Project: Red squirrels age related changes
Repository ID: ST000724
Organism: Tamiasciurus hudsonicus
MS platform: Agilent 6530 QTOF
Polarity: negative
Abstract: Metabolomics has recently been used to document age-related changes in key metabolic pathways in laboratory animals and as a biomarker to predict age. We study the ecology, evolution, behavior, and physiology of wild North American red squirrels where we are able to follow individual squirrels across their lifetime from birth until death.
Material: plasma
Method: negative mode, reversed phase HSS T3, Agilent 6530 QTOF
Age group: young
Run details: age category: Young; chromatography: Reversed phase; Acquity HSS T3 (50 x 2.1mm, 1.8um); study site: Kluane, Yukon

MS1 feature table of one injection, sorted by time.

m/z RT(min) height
229.145 14.63 2.0e3
465.177 14.64 3.7e3
533.222 14.64 1.4e3
242.948 14.67 1.5e3
735.319 14.67 1.3e3
134.864 14.68 1.6e3
134.866 14.72 1.8e3
623.256 14.73 1.2e3
92.928 14.77 1.2e3
242.945 14.78 1.7e3
269.839 14.78 1.3e3
221.081 14.81 7.7e3
525.235 14.85 1.2e3
653.355 14.89 2.5e3
248.961 14.89 1.4e3
221.946 14.89 2.4e3
723.250 14.89 1.2e3
207.929 14.90 1.6e3
209.834 14.92 1.5e3
514.283 14.94 1.7e3
199.097 14.97 1.6e3
271.835 15.00 1.2e3
387.202 15.01 1.8e3
267.848 15.04 1.2e3
383.114 15.06 2.8e3
207.933 15.06 1.5e3
146.939 15.08 1.3e3
653.355 15.08 1.2e3
215.129 15.09 5.3e3
361.202 15.15 3.0e3
413.163 15.18 1.3e3
345.170 15.21 6.7e3
359.186 15.21 3.7e3
229.145 15.21 2.9e3
207.931 15.21 1.7e3
329.162 15.22 1.3e3
251.096 15.24 2.5e3
146.939 15.24 1.4e3
509.239 15.26 4.2e3
193.097 15.26 2.0e3
289.112 15.26 1.5e3
221.118 15.27 5.8e3
187.133 15.28 1.7e3
441.176 15.28 1.2e3
144.924 15.28 1.1e3
511.253 15.29 1.8e3
441.181 15.31 1.3e3
193.092 15.32 2.7e3
265.851 15.34 1.6e3
329.161 15.36 4.0e3
415.177 15.36 1.4e3
190.928 15.37 2.4e3
217.865 15.39 1.5e3
199.134 15.44 1.6e3
235.925 15.44 1.2e3
409.220 15.46 1.3e3
510.252 15.48 3.3e3
453.213 15.50 2.3e3
269.139 15.51 4.9e3
531.225 15.51 2.3e3
207.100 15.52 1.2e3
251.092 15.53 2.7e3
329.142 15.53 1.4e3
134.890 15.53 1.2e3
267.848 15.54 1.2e3
305.161 15.55 2.5e3
248.961 15.56 1.5e3
391.212 15.60 5.5e3
381.184 15.60 2.6e3
265.852 15.60 1.5e3
313.121 15.60 1.5e3
185.118 15.61 1.4e3
173.118 15.62 3.1e3
957.970 15.64 1.3e3
359.186 15.65 2.4e3
351.149 15.67 3.4e3
467.193 15.70 1.6e3
227.128 15.71 2.2e3
221.845 15.71 1.2e3
329.161 15.72 1.4e3
363.184 15.72 1.2e3
547.219 15.75 4.7e3
357.155 15.75 1.7e3
514.284 15.76 2.3e3
441.177 15.76 1.9e3
511.253 15.79 1.4e3
221.947 15.80 2.2e3
134.890 15.80 1.2e3
313.119 15.80 3.2e3
191.107 15.80 1.2e3
401.211 15.82 1.2e3
291.067 15.84 7.3e3
411.238 15.84 1.6e3
533.240 15.85 3.4e3
317.161 15.85 2.4e3
269.839 15.89 1.3e3
512.268 15.90 2.3e3
146.938 15.90 1.4e3
509.240 15.93 1.7e3
321.130 15.93 1.4e3
